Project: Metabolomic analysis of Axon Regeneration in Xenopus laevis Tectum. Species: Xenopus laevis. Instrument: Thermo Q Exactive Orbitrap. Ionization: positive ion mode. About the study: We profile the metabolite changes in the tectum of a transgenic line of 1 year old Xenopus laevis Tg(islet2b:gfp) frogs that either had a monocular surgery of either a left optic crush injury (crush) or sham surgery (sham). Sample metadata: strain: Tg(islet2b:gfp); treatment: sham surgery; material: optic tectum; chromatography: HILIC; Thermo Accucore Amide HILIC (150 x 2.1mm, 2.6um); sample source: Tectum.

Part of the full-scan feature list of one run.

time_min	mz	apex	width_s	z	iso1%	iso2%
6.03	217.067	2.5e4	6	-	-	-
6.03	537.338	2.3e4	12	-	-	-
6.03	285.127	1.9e4	7	-	-	-
6.05	167.154	2.6e5	4	-	-	-
6.05	270.314	3.3e4	12	-	-	-
6.05	773.443	1.7e4	9	-	-	-
6.06	242.050	2.0e5	6	1	11	-
6.06	163.000	3.9e4	7	-	-	-
6.06	378.025	2.7e4	9	-	-	-
6.06	449.286	2.7e4	5	-	-	-
6.06	311.182	2.3e4	10	-	-	-
6.15	79.990	1.1e5	4	-	-	-
6.24	79.990	3.2e5	6	-	-	-
6.24	83.061	2.0e5	5	-	-	-
6.24	86.097	7.4e4	8	-	-	-
6.24	102.091	6.5e4	9	-	-	-
6.24	121.016	3.6e4	4	-	-	-
6.24	81.988	3.0e4	8	-	-	-
6.24	87.092	2.7e4	4	-	-	-
6.24	146.068	2.4e4	4	-	-	-
6.24	115.123	1.7e4	4	-	-	-
6.24	88.112	1.4e4	8	-	-	-
6.24	294.938	1.4e4	9	-	-	-
6.27	95.061	2.2e4	8	-	-	-
6.27	240.966	1.8e4	7	-	-	-
6.27	199.990	1.7e4	9	-	-	-
6.27	146.117	1.5e4	10	-	-	-
6.29	154.058	3.0e5	3	-	-	-
6.29	304.299	1.0e5	12	-	-	-
6.29	226.951	5.1e4	7	-	-	-
6.29	300.325	3.0e4	12	-	-	-
6.29	158.964	2.8e4	7	-	-	-
6.29	121.974	2.3e4	7	-	-	-
6.29	203.175	2.3e4	8	-	-	-
6.29	243.183	2.0e4	9	-	-	-
6.29	144.982	2.0e4	14	-	-	-
6.29	625.390	1.8e4	4	1	28	-
6.29	300.009	1.7e4	5	-	-	-
6.29	146.980	1.5e4	10	-	-	-
6.33	104.109	4.2e4	5	-	-	-
6.41	74.097	2.7e5	5	-	-	-
6.41	83.061	3.1e4	4	-	-	-
6.50	79.990	7.7e4	4	-	-	-
6.50	83.061	6.2e4	3	-	-	-
6.50	147.076	1.6e4	4	-	-	-
6.52	86.097	4.0e4	4	-	-	-
6.66	79.990	4.7e4	4	-	-	-
6.66	83.061	3.2e4	4	-	-	-
6.68	104.107	3.5e5	4	-	-	-
6.76	105.110	8.7e4	4	-	-	-
6.76	79.990	6.7e4	5	-	-	-
6.76	83.061	5.0e4	4	-	-	-
6.78	86.097	4.2e4	5	-	-	-
6.78	102.091	4.1e4	7	-	-	-
6.87	147.076	2.6e4	4	-	-	-
6.87	198.087	2.0e4	3	-	-	-
6.87	162.112	1.4e4	5	-	-	-
6.95	105.042	2.9e5	3	1	14	-
6.97	74.097	2.0e5	3	1	4	-
6.97	105.110	1.2e5	4	1	2	-
6.97	83.061	9.8e4	3	1	4	-
6.97	79.990	9.6e4	4	1	3	-
6.97	102.091	7.1e4	4	-	-	-
6.97	86.097	5.8e4	4	1	6	-
6.97	147.076	2.6e4	4	-	-	-
6.97	255.156	1.9e4	6	-	-	-
6.97	198.087	1.7e4	4	-	-	-
6.97	203.175	1.7e4	7	-	-	-
6.97	95.061	1.5e4	4	-	-	-
6.97	215.125	1.4e4	7	-	-	-
6.97	102.128	1.4e4	12	-	-	-
7.02	232.115	2.7e4	7	-	-	-
7.08	79.990	8.1e4	3	-	-	-
7.08	83.061	7.1e4	4	-	-	-
7.08	106.046	2.7e4	4	-	-	-
7.16	105.042	3.5e5	6	-	-	-
7.16	284.330	3.0e5	4	1	19	2
7.16	86.097	5.0e4	4	-	-	-
7.16	79.990	4.7e4	4	-	-	-
7.16	304.299	2.4e4	4	-	-	-
7.16	255.156	2.4e4	4	-	-	-
7.16	298.309	2.4e4	4	-	-	-
7.16	203.175	2.3e4	4	-	-	-
7.16	132.076	2.0e4	4	-	-	-
7.16	256.299	1.9e4	4	1	24	-
7.16	332.330	1.9e4	4	-	-	-
7.16	147.076	1.6e4	4	-	-	-
7.36	102.091	6.8e4	4	-	-	-
7.36	86.097	5.7e4	4	1	5	-
7.36	83.061	4.4e4	3	-	-	-
7.36	106.046	1.6e4	3	-	-	-
7.37	284.330	2.7e5	5	1	19	2
7.37	113.107	4.0e4	5	1	8	-
7.37	273.166	3.1e4	12	-	-	-
7.37	313.197	2.7e4	12	-	-	-
7.37	203.175	2.5e4	10	-	-	-
7.37	255.156	2.4e4	4	-	-	-
7.37	304.299	2.3e4	6	1	21	-
7.37	332.330	1.9e4	5	1	26	-
7.37	256.299	1.8e4	6	1	22	-
